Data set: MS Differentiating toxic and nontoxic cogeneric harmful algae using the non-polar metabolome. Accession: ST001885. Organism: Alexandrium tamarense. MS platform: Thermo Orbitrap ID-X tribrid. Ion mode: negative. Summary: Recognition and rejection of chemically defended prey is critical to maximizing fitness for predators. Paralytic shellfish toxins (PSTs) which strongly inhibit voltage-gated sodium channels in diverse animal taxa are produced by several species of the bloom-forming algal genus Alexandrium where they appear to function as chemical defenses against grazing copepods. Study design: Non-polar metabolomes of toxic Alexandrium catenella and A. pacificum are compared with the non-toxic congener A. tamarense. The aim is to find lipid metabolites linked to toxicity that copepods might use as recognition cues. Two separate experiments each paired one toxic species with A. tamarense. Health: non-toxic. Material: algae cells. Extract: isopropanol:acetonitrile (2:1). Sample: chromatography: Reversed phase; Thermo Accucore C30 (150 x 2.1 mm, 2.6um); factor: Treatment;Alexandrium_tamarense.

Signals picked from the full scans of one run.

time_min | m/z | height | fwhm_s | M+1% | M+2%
6.94 | 728.641 | 7.8e4 | 2 | - | -
6.95 | 159.975 | 1.3e5 | 5 | - | -
6.95 | 1304.861 | 1.2e5 | 3 | 77 | -
6.95 | 1222.909 | 1.1e5 | 3 | 84 | -
6.95 | 316.948 | 9.4e4 | 6 | - | -
6.95 | 220.984 | 9.1e4 | 52 | - | -
6.95 | 1073.836 | 1.5e5 | 4 | 87 | -
6.97 | 248.961 | 1.8e5 | 6 | - | -
6.97 | 593.082 | 1.1e5 | 5 | - | -
6.97 | 351.008 | 9.6e4 | 8 | - | -
6.97 | 955.740 | 9.3e4 | 3 | 59 | -
6.97 | 257.052 | 8.3e4 | 10 | - | -
6.97 | 521.138 | 8.0e4 | 57 | - | -
6.98 | 952.708 | 1.3e5 | 3 | 79 | -
6.98 | 1751.059 | 1.0e5 | 2 | 107 | 69
6.98 | 1262.940 | 8.7e4 | 3 | 68 | -
6.99 | 431.015 | 8.1e4 | 8 | - | -
7.00 | 767.599 | 1.3e5 | 4 | 57 | -
7.00 | 1135.768 | 1.0e5 | 3 | 92 | -
7.01 | 1134.794 | 2.9e5 | 3 | 54 | 24
7.01 | 768.446 | 1.8e5 | 4 | 89 | -
7.01 | 1040.791 | 1.7e5 | 4 | 59 | -
7.01 | 1087.851 | 1.2e5 | 4 | 75 | -
7.01 | 1559.883 | 1.2e5 | 3 | 143 | 55
7.01 | 1765.443 | 1.1e5 | 3 | - | -
7.01 | 1202.782 | 9.8e4 | 2 | - | -
7.01 | 1036.783 | 9.6e4 | 2 | 72 | -
7.01 | 1315.865 | 7.8e4 | 3 | 103 | -
7.02 | 1766.444 | 2.1e5 | 3 | 104 | -
7.02 | 545.043 | 7.8e4 | 32 | - | -
7.03 | 665.620 | 1.5e5 | 4 | - | -
7.03 | 350.988 | 8.9e4 | 47 | - | -
7.03 | 264.991 | 8.7e4 | 42 | - | -
7.04 | 1190.741 | 9.0e4 | 3 | - | -
7.04 | 401.005 | 8.0e4 | 8 | - | -
7.05 | 1185.784 | 5.2e5 | 4 | 80 | 33
7.05 | 945.683 | 2.2e5 | 4 | 62 | 20
7.05 | 748.403 | 1.7e5 | 3 | - | -
7.06 | 1147.765 | 3.3e5 | 4 | 77 | 32
7.06 | 1696.151 | 2.1e5 | 3 | 106 | 67
7.06 | 768.582 | 8.8e4 | 3 | - | -
7.06 | 1215.753 | 8.7e4 | 4 | 78 | -
7.07 | 1273.812 | 4.1e5 | 4 | 81 | 40
7.07 | 1105.793 | 1.5e5 | 4 | 70 | -
7.07 | 644.575 | 1.4e5 | 3 | 37 | -
7.07 | 218.989 | 8.7e4 | 45 | - | -
7.07 | 1054.807 | 2.5e5 | 4 | 61 | 23
7.07 | 1341.800 | 1.1e5 | 3 | 88 | -
7.07 | 1085.752 | 8.4e4 | 3 | - | -
7.08 | 1231.840 | 1.8e5 | 3 | 85 | -
7.08 | 1839.462 | 1.1e5 | 4 | 146 | -
7.08 | 545.026 | 8.5e4 | 26 | - | -
7.08 | 615.045 | 8.1e4 | 12 | - | -
7.08 | 447.008 | 8.0e4 | 108 | - | -
7.09 | 831.636 | 3.7e5 | 4 | 54 | 25
7.09 | 1148.810 | 1.8e5 | 4 | 67 | -
7.09 | 958.751 | 1.4e5 | 3 | 80 | -
7.09 | 743.034 | 7.8e4 | 18 | - | -
7.10 | 1596.119 | 3.4e5 | 3 | 105 | 62
7.11 | 1034.788 | 4.6e5 | 4 | 62 | 18
7.11 | 1735.064 | 8.1e4 | 2 | 122 | -
7.12 | 712.578 | 2.3e5 | 3 | - | -
7.13 | 293.176 | 3.3e5 | 42 | - | -
7.13 | 609.594 | 3.2e5 | 4 | 42 | -
7.13 | 781.562 | 2.3e5 | 3 | 37 | -
7.13 | 933.756 | 1.2e5 | 3 | 78 | -
7.13 | 332.998 | 1.1e5 | 86 | - | -
7.13 | 933.683 | 9.3e4 | 3 | 60 | -
7.13 | 647.014 | 8.4e4 | 6 | - | -
7.15 | 451.039 | 1.1e5 | 23 | - | -
7.16 | 1162.826 | 1.2e5 | 4 | 100 | 34
7.16 | 1060.767 | 1.0e5 | 3 | 68 | -
7.16 | 1913.480 | 8.9e4 | 3 | 166 | -
7.17 | 1037.780 | 1.5e5 | 3 | 62 | 25
7.18 | 932.442 | 8.5e4 | 3 | - | -
7.20 | 323.013 | 1.4e5 | 33 | - | -
7.21 | 483.045 | 1.1e5 | 23 | - | -
7.22 | 1457.943 | 1.9e5 | 3 | 107 | 57
7.22 | 1068.822 | 1.2e5 | 4 | 88 | -
7.24 | 732.446 | 2.8e5 | 3 | 105 | -
7.24 | 958.751 | 1.9e5 | 3 | 69 | -
7.24 | 1487.882 | 1.8e5 | 3 | 109 | 50
7.24 | 1279.754 | 1.6e5 | 3 | 77 | 54
7.24 | 368.999 | 1.0e5 | 34 | - | -
7.24 | 356.998 | 7.8e4 | 8 | - | -
7.25 | 1066.807 | 9.3e4 | 3 | 53 | -
7.26 | 1386.946 | 9.1e4 | 4 | 54 | -
7.28 | 1692.139 | 1.1e5 | 4 | 132 | 63
7.30 | 1433.943 | 1.2e5 | 3 | 96 | -
7.30 | 1082.838 | 1.1e5 | 4 | 69 | -
7.30 | 1113.784 | 8.5e4 | 3 | - | -
7.31 | 339.007 | 8.9e4 | 4 | - | -
7.33 | 1383.928 | 2.9e5 | 3 | 84 | 49
7.33 | 291.008 | 1.7e5 | 27 | - | -
7.33 | 776.434 | 1.1e5 | 3 | - | -
7.33 | 1080.823 | 1.0e5 | 3 | 71 | -
7.33 | 1265.846 | 9.5e4 | 3 | 75 | -
7.33 | 351.008 | 9.2e4 | 13 | - | -
7.34 | 1062.820 | 1.3e5 | 4 | 67 | -
7.34 | 1371.056 | 1.2e5 | 5 | 85 | 44
